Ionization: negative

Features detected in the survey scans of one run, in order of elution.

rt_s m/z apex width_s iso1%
855 137.006 1.7e1 6 -
855 208.819 1.4e1 4 -
856 137.008 2.1e1 9 -
856 406.271 1.6e1 5 -
856 465.334 1.6e1 7 -
856 353.190 1.0e1 4 -
857 174.831 5.3e1 29 -
857 137.008 2.1e1 9 -
858 421.230 1.3e1 6 -
859 138.869 1.8e1 3 -
859 160.840 1.3e1 6 -
860 405.265 6.0e1 30 -
860 263.163 3.7e1 9 -
860 713.514 9.1e0 5 -
860 485.287 4.0e1 6 -
860 697.489 1.6e1 3 -
860 481.325 1.5e1 6 -
861 683.506 9.1e0 6 -
861 134.887 4.8e1 4 -
861 606.256 3.5e1 4 40
861 314.724 1.8e1 7 -
861 199.804 1.2e1 6 -
861 698.451 8.2e0 3 -
862 277.152 5.1e0 4 -
863 125.928 1.2e1 6 -
863 467.303 1.0e1 4 -
863 353.203 8.1e0 4 -
864 184.855 9.1e0 6 -
864 128.926 6.1e0 4 -
864 325.180 3.2e1 9 -
864 208.824 1.6e1 5 -
865 138.868 1.9e1 8 -
865 437.340 9.1e0 8 -
865 136.877 3.6e1 5 -
865 180.864 2.0e1 5 -
865 451.332 1.7e1 6 -
866 485.272 3.3e1 4 -
866 136.896 1.9e1 4 -
866 316.734 1.5e1 5 -
866 421.205 8.1e0 4 -
866 406.261 2.2e1 8 -
866 195.810 1.8e1 4 -
866 318.728 1.3e1 5 -
866 159.864 9.1e0 2 -
867 114.936 1.5e1 8 -
867 494.092 1.4e1 4 -
868 117.926 3.0e1 25 -
868 113.924 1.1e1 4 -
868 200.852 1.5e1 8 -
868 318.721 1.4e1 4 -
868 118.900 9.6e0 5 -
869 325.186 3.9e1 5 -
869 182.859 1.6e1 10 -
869 429.289 9.1e0 6 -
869 102.909 1.0e1 6 -
870 572.420 9.5e0 4 -
870 159.867 1.0e1 4 -
871 465.334 2.3e1 3 -
871 113.929 1.3e1 4 -
871 321.224 1.0e1 4 -
871 160.840 1.4e1 8 -
871 653.394 1.4e1 5 -
871 127.872 6.1e0 4 -
872 176.829 1.8e1 2 -
872 903.678 8.1e0 3 -
872 683.480 1.9e1 4 -
872 573.469 5.1e0 5 -
873 669.512 2.4e1 5 -
873 102.927 1.4e1 4 -
874 888.702 9.1e0 6 -
874 174.827 4.9e1 9 -
874 112.982 1.6e1 17 -
874 162.843 1.4e1 4 -
874 137.005 1.4e1 4 -
874 518.982 8.1e0 7 -
875 199.849 2.7e1 4 -
875 164.842 1.3e1 4 -
875 159.874 1.2e1 4 -
875 178.864 1.5e1 6 -
875 135.897 1.1e1 4 -
876 325.180 3.7e1 7 -
876 494.109 1.1e1 3 -
876 180.860 1.7e1 4 -
876 901.704 1.2e1 4 -
877 114.938 1.9e1 5 -
877 125.930 1.5e1 4 -
878 174.870 1.3e1 6 -
878 318.717 9.1e0 7 -
878 137.008 2.0e1 4 -
879 657.437 2.3e1 8 -
879 136.870 2.1e1 9 -
879 326.181 1.3e1 9 -
879 118.924 1.1e1 3 -
879 925.208 9.1e0 7 -
880 467.325 1.8e1 4 -
880 200.851 1.7e1 5 -
880 572.422 1.5e1 3 -
880 409.243 1.5e1 5 -
880 887.620 1.1e1 4 -
880 485.276 4.1e1 6 -
